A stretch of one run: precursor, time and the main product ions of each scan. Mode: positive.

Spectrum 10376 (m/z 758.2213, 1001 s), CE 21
- Dominant (above 30% of base peak): 102.1276, 149.0445, 184.0733, 281.0508, 299.0621, 301.0595, 359.0274, 361.0266, 417.0351, 431.0877, 505.1102, 647.3088
- Intermediate (5-30%): 80.9479, 207.7606, 352.9009

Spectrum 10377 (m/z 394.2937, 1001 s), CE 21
- Dominant (above 30% of base peak): 150.0262, 151.0295, 209.1175, 215.1371, 245.9111, 312.2216, 362.9078, 394.2992

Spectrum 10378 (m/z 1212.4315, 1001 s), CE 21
- Dominant (above 30% of base peak): 203.0708, 274.1538, 274.3282, 281.7952, 318.2015, 385.2552, 623.7517, 828.4502, 1006.7732, 1047.8523

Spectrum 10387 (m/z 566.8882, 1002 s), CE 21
- Dominant (above 30% of base peak): 158.9642, 282.2794, 283.2834, 299.3069, 300.3096, 310.3088, 310.3308, 311.3145, 328.3405, 390.9678, 430.9131, 500.1056, 560.1805

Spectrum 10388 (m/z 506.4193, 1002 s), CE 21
- Dominant (above 30% of base peak): 81.8990, 102.1274, 116.1070, 142.1861, 297.6978, 369.6888, 467.1965

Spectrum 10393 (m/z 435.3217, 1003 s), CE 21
- Dominant (above 30% of base peak): 435.3272
- Intermediate (5-30%): 65.9627, 103.1050, 299.9494

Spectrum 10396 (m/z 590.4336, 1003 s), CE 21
- Dominant (above 30% of base peak): 102.1277
- Intermediate (5-30%): 125.9544, 149.0877, 216.0266, 218.1256, 309.7613, 590.4305

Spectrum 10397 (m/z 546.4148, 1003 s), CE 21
- Dominant (above 30% of base peak): 156.1384, 232.2219, 249.9393

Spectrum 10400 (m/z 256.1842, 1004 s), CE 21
- Dominant (above 30% of base peak): 256.1840
- Minor (below 5%): 125.1072, 194.0092

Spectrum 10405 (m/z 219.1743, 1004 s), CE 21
- Dominant (above 30% of base peak): 219.1743
- Minor (below 5%): 69.0662, 77.9955, 89.8781, 109.1328, 177.0911

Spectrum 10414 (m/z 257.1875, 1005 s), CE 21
- Dominant (above 30% of base peak): 257.1877
- Minor (below 5%): 129.1642, 195.0126, 196.0054

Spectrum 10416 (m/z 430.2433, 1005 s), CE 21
- Dominant (above 30% of base peak): 158.9639, 430.2426
- Intermediate (5-30%): 60.0808, 64.9773, 84.0119, 102.8707, 121.9900, 186.7909, 198.9522, 277.0910, 379.0136

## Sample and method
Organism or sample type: Homo sapiens; human cytomegalovirus
Acquired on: Thermo Orbitrap Exploris 240
Strain: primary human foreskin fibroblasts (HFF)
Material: cultured primary fibroblast cells
Treatment: HCMV infection with vehicle (water)
Time: 72 hours post infection
Method: positive mode, reversed phase C18
Sample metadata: dna synthesis inhibtor: H20 Time
Project: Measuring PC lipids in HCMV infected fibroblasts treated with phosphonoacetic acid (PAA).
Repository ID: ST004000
